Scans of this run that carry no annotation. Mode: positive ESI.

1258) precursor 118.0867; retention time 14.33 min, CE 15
strong (>30%): 118.086 118.090

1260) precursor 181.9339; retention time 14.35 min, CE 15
strong (>30%): 107.204 108.418 123.074 141.042 165.453

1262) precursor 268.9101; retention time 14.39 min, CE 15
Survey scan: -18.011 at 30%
strong (>30%): 123.118 132.906 134.894 147.910 149.838 149.943 155.860 156.889 158.175 159.931 163.986 172.889 175.148 181.924 184.943 185.880 191.143 195.824 198.211 200.929 201.837 202.114 210.882 228.013 236.091 249.766 254.772 261.900

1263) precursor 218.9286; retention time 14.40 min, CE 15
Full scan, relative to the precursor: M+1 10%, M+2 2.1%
strong (>30%): 112.012 122.915 122.949 124.956 132.903 136.920 136.928 136.994 138.962 162.038 164.892 174.938 179.943 187.139 204.082

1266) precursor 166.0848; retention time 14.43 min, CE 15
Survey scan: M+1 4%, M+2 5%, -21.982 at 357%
strong (>30%): 133.011

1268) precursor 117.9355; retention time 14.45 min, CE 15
strong (>30%): 110.536 113.168

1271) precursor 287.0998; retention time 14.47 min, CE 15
strong (>30%): 192.872 209.874 212.868 227.881
medium (5-30%): 111.892 118.974 128.872 128.894 150.905 171.876 191.857 199.855 201.881 202.894 202.905 206.823 206.895 209.880 210.872 210.882 212.225 235.826 245.879 246.747 250.898

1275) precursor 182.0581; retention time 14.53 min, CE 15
strong (>30%): 116.969

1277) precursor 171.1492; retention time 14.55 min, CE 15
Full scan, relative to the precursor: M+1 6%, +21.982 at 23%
strong (>30%): 111.670 142.065

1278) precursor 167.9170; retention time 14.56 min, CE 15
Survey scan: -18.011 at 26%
strong (>30%): 157.051

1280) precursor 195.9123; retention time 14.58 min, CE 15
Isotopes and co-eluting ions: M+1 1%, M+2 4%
strong (>30%): 112.946 113.961 113.965 119.046 120.953 123.927 136.929 142.926 142.961 144.814 161.132 169.204 174.974 182.192 184.161
medium (5-30%): 186.914

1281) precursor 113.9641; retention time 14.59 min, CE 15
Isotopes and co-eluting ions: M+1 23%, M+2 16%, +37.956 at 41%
strong (>30%): 102.769 111.621

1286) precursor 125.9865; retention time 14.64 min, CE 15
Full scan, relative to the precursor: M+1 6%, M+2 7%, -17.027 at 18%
strong (>30%): 100.775 116.537 121.312

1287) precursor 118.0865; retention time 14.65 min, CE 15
strong (>30%): 118.088

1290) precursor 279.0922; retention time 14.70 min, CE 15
strong (>30%): 129.073 201.043 201.050 279.090
medium (5-30%): 122.999 125.016 132.882 132.908 133.877 134.095 145.908 146.071 167.919 168.928 174.860 177.058 183.036 193.015 195.917 200.894 209.874 212.827 214.911 226.853 226.898 227.887 239.921 246.777

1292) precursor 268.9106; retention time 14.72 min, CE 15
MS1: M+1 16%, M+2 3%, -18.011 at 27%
strong (>30%): 103.948 104.905 114.038 128.046 133.965 135.051 140.825 141.184 146.110 155.150 170.028 173.879 180.923 182.913 184.239 190.909 192.870 197.081 199.825 210.878 220.774 223.013 224.128 233.971 252.174 252.736 255.177 260.252

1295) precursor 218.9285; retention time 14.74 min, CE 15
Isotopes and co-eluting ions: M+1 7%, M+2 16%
strong (>30%): 110.967 117.058 117.073 118.920 147.900 150.828 151.929 159.959 165.130

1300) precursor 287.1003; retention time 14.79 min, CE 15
strong (>30%): 209.875
medium (5-30%): 130.899 141.123 174.092 190.784 201.851 201.887 204.858 210.872 226.924 227.855 228.876 229.874 250.902 255.231 261.815 263.902 268.910

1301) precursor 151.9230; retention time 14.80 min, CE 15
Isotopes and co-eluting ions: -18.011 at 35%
strong (>30%): 113.966

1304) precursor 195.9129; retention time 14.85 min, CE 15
strong (>30%): 100.954 101.071 113.955 136.930 156.962 157.122 168.992 169.159 175.790

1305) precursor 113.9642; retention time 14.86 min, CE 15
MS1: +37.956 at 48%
strong (>30%): 101.389 101.432

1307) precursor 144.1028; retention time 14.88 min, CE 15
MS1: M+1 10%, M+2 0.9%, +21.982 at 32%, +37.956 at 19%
strong (>30%): 144.101 144.104

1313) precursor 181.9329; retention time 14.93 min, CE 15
strong (>30%): 141.957 156.717

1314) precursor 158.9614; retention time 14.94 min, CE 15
strong (>30%): 115.058 118.044 118.066 156.044

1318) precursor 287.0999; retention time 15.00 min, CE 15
strong (>30%): 112.134 150.913 155.992 178.912 189.870 190.866 192.871 200.889 204.854 209.048 209.871 211.873 217.123 227.883 229.880 238.860 250.899 268.910
medium (5-30%): 204.811 210.874

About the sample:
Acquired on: Waters SYNAPT G2-S
